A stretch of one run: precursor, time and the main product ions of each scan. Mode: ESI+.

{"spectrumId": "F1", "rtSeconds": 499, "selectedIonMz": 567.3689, "msms": [[99.079, 6], [102.066, 78], [111.072, 5], [113.059, 4], [115.075, 5], [117.090, 11], [124.080, 61], [131.069, 5], [133.085, 100], [134.089, 6], [144.077, 17], [146.093, 33], [155.098, 15], [166.090, 12], [168.107, 12], [177.112, 29], [178.114, 3], [188.103, 7], [190.120, 5], [193.112, 3], [210.116, 4], [221.138, 6]]}

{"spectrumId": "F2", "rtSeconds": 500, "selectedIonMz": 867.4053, "msms": [[102.066, 32], [120.080, 47], [124.080, 35], [129.101, 38], [133.086, 100], [136.075, 55], [144.076, 29], [146.094, 30], [155.098, 19], [177.112, 49], [231.150, 51], [247.145, 52], [299.139, 48], [311.139, 24], [327.135, 68], [376.201, 29], [394.214, 59], [474.202, 33], [541.282, 33], [557.277, 21], [720.340, 18], [867.404, 62]]}

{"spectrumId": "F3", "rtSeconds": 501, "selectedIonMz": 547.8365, "msms": [[102.066, 63], [117.090, 10], [124.080, 65], [133.085, 100], [143.081, 9], [144.077, 14], [146.093, 41], [155.099, 25], [166.090, 18], [168.107, 18], [170.118, 14], [177.112, 48], [188.103, 14], [190.120, 11], [199.125, 11], [221.138, 19], [286.177, 12], [357.214, 11], [498.305, 9], [533.840, 16], [534.342, 12], [547.837, 56]]}

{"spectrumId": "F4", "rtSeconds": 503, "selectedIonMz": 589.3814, "msms": [[102.066, 68], [104.052, 9], [117.090, 10], [124.080, 72], [131.070, 8], [133.085, 100], [143.117, 20], [144.076, 14], [146.093, 39], [155.098, 27], [166.091, 14], [168.107, 18], [171.113, 20], [177.113, 52], [188.103, 9], [190.120, 8], [199.125, 14], [210.116, 8], [221.138, 18], [284.198, 8], [286.176, 9], [589.382, 28]]}

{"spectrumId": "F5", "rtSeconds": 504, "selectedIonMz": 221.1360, "msms": [[95.085, 16], [100.913, 12], [103.006, 12], [103.053, 16], [107.047, 25], [116.047, 21], [116.068, 18], [118.924, 14], [120.046, 14], [121.027, 16], [130.040, 25], [130.086, 20], [134.956, 37], [136.106, 14], [143.060, 100], [144.065, 22], [147.113, 21], [156.902, 13], [191.087, 42], [192.092, 23], [193.998, 14], [219.091, 20]]}

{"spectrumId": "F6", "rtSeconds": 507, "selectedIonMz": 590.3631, "msms": [[102.066, 59], [104.052, 20], [124.080, 65], [133.086, 100], [143.118, 37], [144.077, 16], [146.093, 43], [155.098, 24], [166.090, 17], [168.107, 18], [171.113, 35], [177.112, 42], [188.103, 15], [199.125, 11], [221.139, 15], [284.197, 11], [286.177, 17], [357.214, 10], [533.821, 14], [576.367, 17], [576.867, 10], [590.365, 90]]}

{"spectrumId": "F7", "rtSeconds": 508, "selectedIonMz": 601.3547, "msms": [[99.079, 9], [102.066, 56], [117.090, 10], [124.080, 53], [133.085, 100], [143.117, 18], [144.076, 19], [146.093, 38], [155.099, 26], [157.123, 8], [166.091, 17], [168.107, 17], [171.113, 10], [177.112, 50], [188.103, 14], [190.120, 9], [199.125, 12], [210.116, 10], [221.139, 16], [232.129, 8], [516.302, 6], [601.355, 18]]}

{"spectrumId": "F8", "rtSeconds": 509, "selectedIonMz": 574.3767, "msms": [[102.066, 31], [124.080, 37], [133.085, 67], [143.118, 18], [144.077, 10], [146.093, 19], [155.098, 14], [166.091, 10], [168.107, 10], [171.113, 24], [177.113, 30], [199.126, 8], [221.139, 11], [284.197, 18], [286.177, 15], [357.214, 8], [475.327, 10], [517.836, 11], [524.847, 10], [560.379, 13], [560.882, 9], [574.377, 100]]}

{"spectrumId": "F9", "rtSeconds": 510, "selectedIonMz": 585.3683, "msms": [[99.079, 7], [102.066, 46], [117.090, 13], [124.080, 50], [133.085, 100], [143.118, 23], [144.076, 18], [146.093, 33], [155.099, 20], [166.090, 21], [168.108, 14], [171.113, 20], [177.112, 46], [188.103, 12], [199.126, 11], [210.116, 7], [221.139, 15], [232.129, 7], [284.197, 11], [500.315, 13], [500.819, 7], [585.369, 44]]}

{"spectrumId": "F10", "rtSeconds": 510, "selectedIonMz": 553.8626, "msms": [[99.079, 8], [102.066, 64], [117.090, 12], [124.080, 69], [133.085, 100], [144.077, 22], [146.093, 38], [155.099, 22], [166.090, 20], [168.107, 15], [177.112, 43], [188.104, 12], [199.125, 11], [210.116, 7], [213.160, 8], [221.139, 17], [232.130, 9], [302.171, 7], [373.207, 6], [447.804, 7], [539.866, 11], [553.863, 38]]}

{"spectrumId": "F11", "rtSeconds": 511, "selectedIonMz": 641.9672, "msms": [[99.079, 9], [102.066, 62], [113.058, 6], [115.074, 7], [117.090, 11], [124.080, 63], [131.070, 9], [133.085, 100], [134.089, 7], [144.076, 23], [146.093, 25], [155.099, 13], [157.122, 7], [166.091, 20], [168.107, 11], [177.112, 41], [188.103, 12], [190.120, 7], [199.126, 7], [210.118, 5], [221.137, 7], [232.129, 7]]}

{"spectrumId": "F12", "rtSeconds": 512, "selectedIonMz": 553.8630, "msms": [[99.079, 10], [102.066, 65], [117.091, 11], [124.080, 67], [131.070, 7], [133.085, 100], [134.089, 8], [144.077, 18], [146.093, 41], [155.098, 31], [166.090, 19], [168.107, 21], [177.112, 54], [188.103, 13], [190.120, 7], [199.126, 11], [210.117, 8], [221.139, 13], [243.151, 7], [497.323, 7], [539.866, 12], [553.863, 37]]}

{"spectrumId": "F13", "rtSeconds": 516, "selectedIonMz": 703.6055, "msms": [[99.079, 15], [102.066, 32], [117.090, 17], [124.080, 45], [131.069, 10], [133.085, 100], [144.077, 17], [146.093, 33], [155.098, 23], [157.123, 12], [166.090, 16], [168.107, 21], [177.112, 61], [188.104, 15], [190.120, 11], [199.126, 19], [210.116, 14], [221.139, 29], [232.129, 9], [243.152, 12], [265.165, 14], [309.191, 9]]}

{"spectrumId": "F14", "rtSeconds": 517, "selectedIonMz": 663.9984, "msms": [[99.079, 7], [102.066, 54], [113.058, 5], [115.075, 5], [117.090, 15], [124.080, 51], [131.070, 7], [133.085, 100], [134.089, 6], [144.076, 19], [146.093, 26], [155.099, 14], [157.121, 5], [166.090, 15], [168.107, 10], [177.113, 37], [188.103, 13], [190.120, 5], [199.126, 5], [210.117, 6], [221.138, 10], [232.130, 6]]}

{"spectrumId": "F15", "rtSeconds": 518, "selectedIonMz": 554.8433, "msms": [[102.066, 57], [117.090, 10], [124.080, 63], [133.085, 100], [143.081, 10], [144.077, 16], [146.093, 34], [155.098, 31], [166.090, 16], [168.107, 19], [177.112, 51], [188.103, 9], [199.125, 12], [203.122, 10], [210.117, 8], [221.139, 15], [286.176, 14], [357.214, 11], [498.303, 16], [540.847, 25], [541.350, 12], [554.844, 78]]}

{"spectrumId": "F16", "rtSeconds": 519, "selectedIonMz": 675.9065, "msms": [[102.066, 41], [117.090, 15], [124.080, 53], [133.085, 100], [140.107, 11], [144.076, 17], [146.093, 36], [155.099, 21], [166.090, 19], [168.104, 33], [177.112, 50], [188.104, 16], [190.121, 12], [210.116, 12], [215.139, 13], [221.138, 21], [239.139, 53], [286.177, 17], [310.213, 16], [338.208, 62], [339.210, 11], [469.247, 15]]}

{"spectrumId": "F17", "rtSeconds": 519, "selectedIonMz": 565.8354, "msms": [[99.080, 6], [102.066, 70], [111.072, 7], [117.090, 14], [124.080, 74], [131.069, 6], [133.085, 100], [134.089, 5], [144.077, 17], [146.093, 39], [155.098, 32], [166.090, 14], [168.107, 22], [177.113, 52], [188.103, 11], [190.120, 8], [199.126, 19], [210.117, 7], [221.138, 16], [232.128, 5], [265.163, 6], [565.835, 9]]}

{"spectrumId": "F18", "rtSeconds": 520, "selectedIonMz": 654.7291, "msms": [[99.079, 11], [102.066, 65], [111.072, 6], [115.074, 8], [117.090, 12], [124.080, 60], [131.070, 10], [133.086, 100], [134.089, 6], [144.076, 21], [146.093, 28], [155.098, 13], [166.090, 15], [168.108, 14], [177.113, 38], [188.104, 12], [190.121, 8], [193.112, 5], [199.126, 6], [210.118, 5], [221.138, 9], [254.143, 6]]}

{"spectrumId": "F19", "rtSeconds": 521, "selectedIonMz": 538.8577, "msms": [[102.066, 38], [124.080, 33], [133.085, 67], [143.081, 17], [144.076, 11], [146.094, 18], [155.099, 15], [166.090, 9], [177.112, 23], [185.165, 16], [213.160, 20], [215.139, 11], [221.139, 10], [286.177, 21], [357.214, 20], [475.330, 10], [482.318, 17], [489.326, 21], [489.828, 11], [524.861, 32], [525.363, 17], [538.859, 100]]}

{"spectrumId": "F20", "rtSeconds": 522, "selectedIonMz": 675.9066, "msms": [[102.066, 23], [117.091, 13], [124.080, 31], [133.085, 52], [140.106, 18], [144.076, 10], [146.093, 16], [166.090, 11], [168.103, 46], [177.112, 24], [215.139, 13], [221.139, 11], [239.139, 75], [240.142, 12], [286.176, 32], [310.213, 32], [338.208, 100], [339.210, 20], [357.214, 21], [456.282, 10], [469.248, 25], [675.902, 10]]}

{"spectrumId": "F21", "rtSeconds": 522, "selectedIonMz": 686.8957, "msms": [[99.079, 15], [102.066, 30], [117.090, 27], [124.080, 55], [133.085, 100], [140.107, 11], [144.076, 22], [146.093, 23], [155.099, 24], [157.122, 12], [166.090, 17], [168.104, 38], [177.113, 44], [188.103, 17], [199.125, 16], [221.138, 29], [239.139, 51], [265.164, 12], [310.212, 23], [338.208, 45], [354.201, 13], [686.896, 15]]}

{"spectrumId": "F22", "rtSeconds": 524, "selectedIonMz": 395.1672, "msms": [[101.001, 23], [101.058, 13], [107.048, 50], [119.070, 19], [129.100, 32], [149.024, 22], [149.058, 14], [163.113, 54], [195.061, 16], [205.026, 13], [205.125, 14], [219.109, 13], [219.171, 33], [223.095, 35], [267.124, 100], [268.129, 18], [281.100, 16], [285.136, 18], [309.131, 57], [323.184, 21], [393.298, 13], [395.170, 69]]}

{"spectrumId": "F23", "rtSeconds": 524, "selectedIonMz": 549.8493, "msms": [[99.079, 6], [102.066, 65], [115.074, 6], [117.090, 8], [124.080, 61], [131.068, 6], [133.085, 100], [134.089, 10], [137.062, 4], [144.077, 22], [146.093, 26], [155.099, 11], [157.122, 4], [166.090, 13], [168.107, 13], [177.112, 35], [178.116, 4], [188.103, 10], [190.122, 5], [199.124, 4], [210.116, 4], [221.137, 8]]}

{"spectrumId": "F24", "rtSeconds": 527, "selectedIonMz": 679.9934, "msms": [[99.079, 11], [102.066, 55], [115.075, 8], [117.090, 17], [124.080, 52], [131.070, 9], [133.085, 100], [134.089, 6], [140.106, 6], [144.076, 23], [146.093, 29], [155.098, 13], [157.122, 8], [166.090, 19], [168.104, 15], [177.112, 39], [188.103, 12], [190.120, 7], [210.116, 7], [221.139, 12], [239.139, 17], [338.206, 8]]}

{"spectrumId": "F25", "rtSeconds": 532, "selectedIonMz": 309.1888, "msms": [[105.069, 27], [105.994, 16], [109.048, 16], [120.044, 16], [125.106, 17], [129.099, 35], [131.127, 18], [132.956, 14], [133.060, 26], [135.029, 15], [136.973, 100], [152.943, 15], [154.982, 29], [167.062, 75], [168.068, 28], [170.968, 18], [185.073, 24], [225.177, 20], [249.021, 18], [252.921, 14], [294.208, 20], [305.171, 16]]}

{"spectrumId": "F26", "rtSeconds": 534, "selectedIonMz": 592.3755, "msms": [[102.066, 29], [117.090, 10], [124.080, 36], [133.085, 46], [143.117, 34], [144.076, 10], [146.093, 23], [155.098, 13], [166.090, 9], [168.107, 10], [171.113, 27], [177.113, 23], [188.103, 9], [199.125, 6], [221.139, 7], [284.197, 11], [450.782, 5], [507.323, 19], [507.823, 14], [508.326, 5], [556.858, 8], [592.376, 100]]}

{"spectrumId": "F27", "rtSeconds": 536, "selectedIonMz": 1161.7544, "msms": [[124.079, 8], [133.085, 7], [171.114, 7], [183.114, 8], [199.179, 8], [227.177, 7], [284.196, 18], [285.200, 7], [286.176, 16], [287.181, 7], [357.213, 17], [409.282, 10], [466.304, 11], [470.297, 10], [480.320, 7], [579.384, 10], [583.381, 10], [682.450, 13], [747.477, 8], [765.482, 20], [766.489, 17], [1161.749, 100]]}

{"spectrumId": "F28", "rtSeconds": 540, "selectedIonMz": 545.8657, "msms": [[102.066, 60], [117.090, 16], [124.080, 62], [133.085, 100], [143.081, 13], [144.077, 16], [146.093, 35], [155.099, 24], [166.091, 12], [168.106, 16], [177.112, 45], [185.164, 13], [199.125, 14], [213.160, 17], [286.176, 16], [357.213, 15], [439.807, 12], [489.325, 16], [489.825, 12], [531.869, 24], [532.371, 15], [545.866, 90]]}

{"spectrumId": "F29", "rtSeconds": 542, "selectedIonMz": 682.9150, "msms": [[99.080, 14], [102.066, 53], [117.090, 18], [124.080, 53], [133.085, 100], [140.107, 22], [144.076, 31], [146.093, 31], [155.099, 13], [157.123, 9], [166.090, 17], [168.103, 68], [177.112, 41], [188.103, 11], [215.140, 18], [221.139, 10], [239.139, 66], [286.177, 20], [310.213, 19], [338.208, 43], [357.212, 12], [469.249, 9]]}

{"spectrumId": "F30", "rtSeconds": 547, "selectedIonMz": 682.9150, "msms": [[102.066, 58], [117.090, 31], [124.080, 65], [133.086, 100], [144.076, 23], [146.093, 41], [155.099, 29], [166.090, 21], [168.104, 39], [177.113, 65], [188.103, 26], [190.120, 12], [215.140, 14], [221.139, 24], [239.140, 55], [240.142, 11], [255.134, 12], [286.176, 20], [310.213, 19], [338.208, 68], [357.215, 15], [469.249, 22]]}

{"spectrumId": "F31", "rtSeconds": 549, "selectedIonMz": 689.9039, "msms": [[102.067, 38], [117.090, 27], [124.079, 37], [133.085, 62], [144.076, 12], [146.093, 25], [155.099, 19], [156.101, 27], [166.089, 15], [177.113, 55], [184.097, 70], [185.098, 11], [221.139, 21], [239.139, 11], [255.134, 100], [256.137, 16], [326.207, 48], [327.211, 12], [354.203, 96], [355.206, 20], [485.243, 26], [689.910, 32]]}

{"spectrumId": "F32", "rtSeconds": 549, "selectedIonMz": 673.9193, "msms": [[102.066, 30], [117.090, 15], [124.079, 22], [133.085, 40], [143.081, 9], [144.078, 11], [146.094, 14], [155.099, 7], [156.102, 32], [166.090, 14], [168.104, 13], [177.113, 24], [184.097, 90], [215.139, 7], [227.140, 6], [239.139, 10], [255.134, 100], [256.137, 12], [326.207, 24], [354.203, 51], [355.205, 8], [467.286, 8]]}

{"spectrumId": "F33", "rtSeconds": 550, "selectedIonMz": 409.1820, "msms": [[106.063, 12], [108.081, 14], [117.068, 25], [119.085, 100], [128.070, 12], [129.102, 25], [130.068, 18], [135.079, 11], [144.080, 12], [159.090, 17], [195.063, 77], [205.058, 12], [209.081, 15], [237.110, 42], [281.100, 63], [282.105, 12], [295.115, 12], [323.147, 53], [335.243, 12], [395.756, 11], [399.291, 14], [409.185, 97]]}

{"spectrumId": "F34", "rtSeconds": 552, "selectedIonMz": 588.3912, "msms": [[100.111, 10], [102.066, 52], [115.074, 9], [117.090, 38], [124.080, 68], [133.085, 100], [143.118, 14], [144.077, 16], [146.093, 34], [155.099, 16], [166.091, 22], [168.106, 18], [171.113, 14], [175.134, 10], [177.112, 49], [188.104, 8], [190.119, 9], [199.125, 12], [210.116, 11], [221.139, 17], [298.212, 9], [588.393, 36]]}

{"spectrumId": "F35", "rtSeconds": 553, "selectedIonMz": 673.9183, "msms": [[99.079, 11], [102.066, 43], [117.090, 22], [124.080, 51], [133.085, 85], [144.076, 15], [146.093, 30], [155.099, 18], [156.101, 22], [166.090, 17], [168.106, 18], [177.112, 33], [184.097, 64], [188.104, 15], [199.126, 13], [221.139, 14], [255.134, 100], [256.138, 14], [326.208, 40], [354.202, 80], [355.205, 17], [673.916, 13]]}

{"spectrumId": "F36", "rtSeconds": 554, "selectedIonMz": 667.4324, "msms": [[99.079, 15], [102.066, 61], [115.075, 10], [117.090, 17], [124.080, 63], [131.070, 7], [133.085, 100], [144.076, 18], [146.093, 26], [155.099, 16], [157.122, 11], [166.090, 17], [168.104, 15], [175.096, 6], [177.112, 45], [188.104, 10], [210.117, 7], [221.138, 11], [239.140, 14], [261.139, 6], [310.212, 6], [338.209, 11]]}

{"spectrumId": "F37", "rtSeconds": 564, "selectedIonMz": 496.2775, "msms": [[98.095, 13], [101.062, 13], [102.066, 35], [117.069, 31], [119.085, 18], [124.080, 69], [133.086, 56], [136.078, 14], [146.093, 20], [155.070, 23], [158.093, 20], [168.106, 19], [173.080, 25], [173.100, 14], [177.113, 21], [382.203, 13], [425.241, 20], [429.216, 13], [437.189, 18], [438.197, 30], [469.717, 16], [496.277, 100]]}

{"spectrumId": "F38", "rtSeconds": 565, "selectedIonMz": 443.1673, "msms": [[125.095, 2], [154.159, 1], [158.119, 1], [195.063, 12], [210.186, 2], [225.198, 1], [228.196, 2], [238.180, 2], [253.192, 1], [256.190, 1], [271.094, 7], [271.202, 1], [272.098, 1], [281.099, 8], [299.234, 2], [357.131, 14], [358.133, 2], [359.139, 1], [412.318, 3], [413.322, 1], [439.201, 1], [443.168, 100]]}

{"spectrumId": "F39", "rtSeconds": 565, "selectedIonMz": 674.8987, "msms": [[102.066, 39], [117.090, 35], [124.079, 48], [133.085, 100], [140.107, 18], [144.076, 19], [146.093, 33], [155.099, 19], [166.090, 23], [168.103, 53], [177.112, 44], [184.097, 14], [188.103, 11], [199.125, 15], [221.138, 21], [239.139, 57], [255.135, 16], [310.214, 20], [338.208, 55], [339.213, 11], [354.203, 17], [674.902, 14]]}

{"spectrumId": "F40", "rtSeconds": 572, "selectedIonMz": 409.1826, "msms": [[109.025, 1], [195.063, 17], [196.067, 1], [237.110, 14], [238.113, 1], [281.100, 14], [282.104, 2], [323.147, 22], [324.150, 3], [409.183, 100]]}

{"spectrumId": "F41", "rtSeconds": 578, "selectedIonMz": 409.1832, "msms": [[109.025, 2], [119.085, 2], [120.081, 2], [129.102, 7], [131.995, 2], [146.002, 3], [164.111, 1], [195.063, 12], [209.080, 4], [223.093, 7], [237.110, 9], [281.101, 14], [282.104, 2], [295.114, 7], [299.203, 2], [309.130, 2], [323.148, 25], [324.149, 3], [324.215, 2], [391.266, 2], [405.190, 2], [409.184, 100]]}

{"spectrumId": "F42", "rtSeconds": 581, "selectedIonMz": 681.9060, "msms": [[102.066, 21], [117.090, 8], [124.080, 21], [133.085, 29], [143.081, 6], [146.093, 9], [156.102, 27], [166.090, 5], [168.104, 8], [177.112, 12], [184.097, 100], [185.100, 10], [215.139, 8], [227.139, 5], [239.138, 6], [255.134, 94], [256.138, 11], [286.177, 10], [326.207, 25], [354.202, 43], [355.205, 8], [485.244, 7]]}

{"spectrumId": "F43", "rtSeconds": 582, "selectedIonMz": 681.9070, "msms": [[102.066, 28], [117.090, 14], [124.080, 35], [133.085, 63], [144.076, 10], [146.093, 25], [155.099, 10], [156.101, 19], [166.090, 9], [168.106, 10], [177.112, 34], [184.097, 65], [188.103, 8], [221.138, 10], [255.134, 100], [256.137, 13], [286.176, 9], [326.208, 40], [354.203, 92], [355.206, 18], [485.244, 14], [681.908, 27]]}

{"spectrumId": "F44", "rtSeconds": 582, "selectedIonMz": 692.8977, "msms": [[99.079, 14], [102.066, 52], [115.075, 10], [117.090, 28], [124.080, 58], [133.085, 100], [144.076, 18], [146.093, 36], [155.098, 27], [157.123, 9], [166.090, 17], [168.106, 16], [177.112, 54], [184.097, 33], [188.104, 13], [199.126, 12], [210.117, 9], [221.138, 23], [255.134, 42], [326.208, 16], [354.203, 43], [692.901, 16]]}

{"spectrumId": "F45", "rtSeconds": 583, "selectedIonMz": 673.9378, "msms": [[99.079, 12], [102.066, 69], [113.059, 9], [115.075, 12], [117.090, 23], [124.080, 64], [131.069, 8], [133.085, 100], [140.106, 7], [144.076, 23], [146.093, 37], [155.099, 13], [157.122, 7], [166.090, 20], [168.104, 25], [177.112, 43], [188.103, 12], [190.120, 7], [210.117, 7], [221.139, 9], [239.139, 25], [338.207, 14]]}

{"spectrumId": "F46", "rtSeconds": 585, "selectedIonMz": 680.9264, "msms": [[99.079, 20], [102.066, 41], [117.090, 32], [124.080, 50], [133.085, 100], [144.076, 17], [146.094, 32], [155.098, 21], [156.101, 11], [157.122, 13], [166.090, 20], [168.107, 17], [177.113, 46], [184.097, 45], [188.103, 17], [221.139, 17], [255.134, 67], [326.208, 26], [354.203, 62], [355.206, 12], [467.287, 12], [680.928, 16]]}

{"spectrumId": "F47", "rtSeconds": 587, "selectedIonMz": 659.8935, "msms": [[99.079, 16], [102.066, 44], [117.090, 28], [124.080, 41], [133.085, 100], [140.106, 17], [144.076, 19], [146.093, 34], [155.099, 16], [157.122, 13], [166.090, 20], [168.103, 48], [177.112, 54], [188.103, 16], [199.126, 12], [210.116, 12], [221.139, 18], [232.130, 10], [239.139, 57], [310.213, 19], [338.207, 46], [659.895, 13]]}

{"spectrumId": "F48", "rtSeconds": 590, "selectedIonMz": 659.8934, "msms": [[99.079, 9], [102.066, 48], [117.090, 27], [124.080, 61], [133.085, 100], [140.106, 15], [144.076, 15], [146.093, 35], [155.099, 23], [166.090, 17], [168.103, 40], [177.112, 58], [188.103, 12], [190.121, 9], [199.125, 11], [210.116, 9], [221.138, 21], [239.140, 51], [310.213, 19], [338.208, 50], [339.211, 9], [659.894, 18]]}

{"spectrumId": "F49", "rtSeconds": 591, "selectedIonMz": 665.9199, "msms": [[102.066, 55], [115.074, 9], [117.090, 32], [124.080, 61], [133.085, 100], [144.077, 16], [146.093, 36], [155.099, 21], [156.102, 9], [166.090, 21], [168.106, 20], [177.112, 50], [184.097, 30], [188.103, 10], [199.125, 15], [210.116, 11], [221.139, 20], [255.134, 45], [326.208, 15], [354.203, 35], [467.286, 10], [665.921, 14]]}

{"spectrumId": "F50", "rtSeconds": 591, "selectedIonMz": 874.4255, "msms": [[120.080, 73], [129.102, 33], [132.080, 29], [159.092, 67], [175.087, 18], [247.145, 57], [267.149, 54], [270.160, 34], [295.144, 81], [306.160, 22], [334.156, 25], [376.202, 27], [394.213, 35], [415.214, 17], [433.224, 44], [442.213, 45], [541.281, 17], [580.293, 29], [628.293, 22], [727.359, 18], [846.429, 26], [874.423, 100]]}

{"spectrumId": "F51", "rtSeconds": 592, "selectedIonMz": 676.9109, "msms": [[99.079, 9], [102.066, 64], [115.075, 8], [117.090, 28], [124.080, 64], [131.069, 8], [133.085, 100], [144.077, 15], [146.093, 45], [155.099, 29], [166.090, 17], [168.106, 20], [177.112, 54], [188.104, 15], [190.120, 11], [199.126, 14], [210.117, 8], [221.139, 19], [243.151, 9], [255.134, 13], [265.164, 12], [354.204, 11]]}

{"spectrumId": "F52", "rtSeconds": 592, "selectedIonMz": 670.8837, "msms": [[99.079, 9], [102.066, 68], [111.072, 6], [115.075, 9], [117.090, 23], [124.080, 66], [131.069, 6], [133.085, 100], [140.106, 6], [144.077, 15], [146.093, 34], [155.099, 16], [166.089, 14], [168.105, 19], [177.112, 45], [184.097, 10], [188.104, 11], [190.121, 6], [210.117, 6], [221.138, 9], [239.140, 10], [255.135, 9]]}

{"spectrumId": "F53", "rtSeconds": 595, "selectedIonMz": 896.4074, "msms": [[99.080, 1], [102.067, 2], [115.075, 1], [117.092, 1], [124.079, 3], [133.085, 5], [144.076, 1], [146.093, 2], [166.090, 1], [177.112, 2], [188.103, 1], [221.137, 1], [456.692, 5], [457.192, 3], [457.694, 1], [464.676, 1], [465.678, 1], [508.281, 4], [868.412, 2], [869.414, 1], [894.400, 1], [896.404, 100]]}

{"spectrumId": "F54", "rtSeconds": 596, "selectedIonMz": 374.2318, "msms": [[99.006, 13], [100.113, 19], [101.113, 13], [111.043, 14], [117.069, 16], [119.091, 16], [129.101, 27], [131.084, 22], [138.017, 14], [143.116, 20], [144.078, 19], [144.125, 24], [155.041, 100], [156.047, 19], [185.167, 16], [213.159, 27], [260.194, 26], [274.211, 17], [283.716, 14], [360.212, 26], [361.225, 20], [364.265, 15]]}

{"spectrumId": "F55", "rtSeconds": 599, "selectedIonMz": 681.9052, "msms": [[99.079, 14], [102.067, 48], [117.090, 31], [124.080, 54], [133.085, 100], [140.106, 18], [144.076, 13], [146.093, 31], [155.099, 19], [157.123, 12], [166.090, 17], [168.103, 45], [177.112, 48], [188.104, 13], [199.126, 14], [210.117, 9], [221.139, 15], [239.139, 62], [310.212, 22], [338.208, 55], [469.250, 10], [681.907, 16]]}

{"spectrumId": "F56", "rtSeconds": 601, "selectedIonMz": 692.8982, "msms": [[99.079, 10], [102.066, 64], [115.074, 9], [117.090, 23], [124.080, 58], [131.070, 9], [133.060, 7], [133.085, 100], [134.088, 6], [144.076, 17], [146.093, 28], [155.099, 17], [157.122, 8], [166.090, 20], [168.104, 17], [177.112, 39], [188.103, 10], [210.116, 7], [221.138, 9], [239.140, 16], [338.207, 7], [365.241, 25]]}

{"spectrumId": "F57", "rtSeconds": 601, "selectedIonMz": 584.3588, "msms": [[99.079, 9], [102.066, 75], [111.071, 6], [115.075, 10], [117.089, 21], [124.080, 59], [131.069, 7], [133.085, 100], [134.088, 7], [144.076, 15], [146.093, 21], [155.099, 17], [157.122, 8], [166.090, 7], [168.107, 7], [177.112, 34], [188.104, 7], [221.139, 6], [525.378, 20], [526.384, 6], [550.372, 7], [584.360, 57]]}

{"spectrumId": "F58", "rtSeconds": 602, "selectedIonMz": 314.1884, "msms": [[100.111, 100], [101.114, 6], [105.069, 3], [128.106, 9], [144.080, 3], [159.096, 34], [187.090, 32]]}

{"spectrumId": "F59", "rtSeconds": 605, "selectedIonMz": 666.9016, "msms": [[102.066, 9], [117.090, 7], [124.079, 12], [133.060, 5], [133.085, 23], [140.106, 26], [146.093, 9], [168.102, 69], [169.105, 7], [177.112, 12], [211.144, 7], [239.139, 100], [240.142, 13], [286.177, 8], [310.213, 33], [311.215, 7], [326.233, 6], [338.208, 82], [339.210, 15], [343.260, 11], [469.248, 14], [666.903, 18]]}

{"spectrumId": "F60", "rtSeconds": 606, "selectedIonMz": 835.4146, "msms": [[102.067, 20], [117.090, 13], [124.080, 17], [133.060, 34], [133.086, 49], [140.107, 32], [144.076, 9], [146.094, 14], [168.103, 73], [177.113, 21], [239.139, 100], [240.142, 10], [286.176, 11], [310.212, 33], [326.233, 33], [327.236, 9], [338.208, 71], [339.210, 12], [343.259, 31], [469.248, 14], [666.902, 18], [667.405, 16]]}

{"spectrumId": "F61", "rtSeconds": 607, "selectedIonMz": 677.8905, "msms": [[102.066, 31], [117.090, 19], [124.080, 37], [133.085, 56], [140.106, 33], [144.076, 8], [146.093, 24], [155.098, 14], [166.090, 7], [168.103, 77], [169.105, 7], [177.112, 29], [199.125, 8], [221.138, 12], [239.139, 100], [240.143, 13], [310.213, 30], [338.208, 80], [339.211, 14], [365.241, 19], [469.249, 12], [677.893, 23]]}

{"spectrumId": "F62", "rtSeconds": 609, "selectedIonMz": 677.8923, "msms": [[102.066, 44], [115.074, 9], [117.090, 21], [124.080, 55], [133.085, 90], [140.107, 32], [144.076, 19], [146.093, 34], [155.099, 21], [166.091, 15], [168.103, 74], [177.112, 49], [188.103, 11], [199.126, 9], [221.138, 15], [239.139, 100], [240.142, 12], [310.213, 33], [338.208, 82], [339.211, 14], [365.241, 11], [677.894, 30]]}

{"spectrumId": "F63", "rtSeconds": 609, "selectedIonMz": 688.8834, "msms": [[99.079, 9], [102.066, 48], [115.074, 11], [117.090, 21], [124.080, 57], [133.085, 100], [144.077, 14], [146.093, 40], [155.098, 21], [166.090, 13], [168.107, 19], [177.113, 48], [188.103, 10], [190.120, 11], [199.125, 16], [210.117, 10], [221.139, 20], [265.164, 9], [685.876, 39], [686.377, 25], [686.879, 14], [688.884, 78]]}

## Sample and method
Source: Photorhabdus or Xenorhabdus
Acquired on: impact
Preparation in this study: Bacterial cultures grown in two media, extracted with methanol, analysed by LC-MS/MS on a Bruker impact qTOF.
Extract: methanol
Method: Bruker impact qTOF LC-MS/MS
Material: bacterial culture extract
Study: PhotoXeno Thai screen
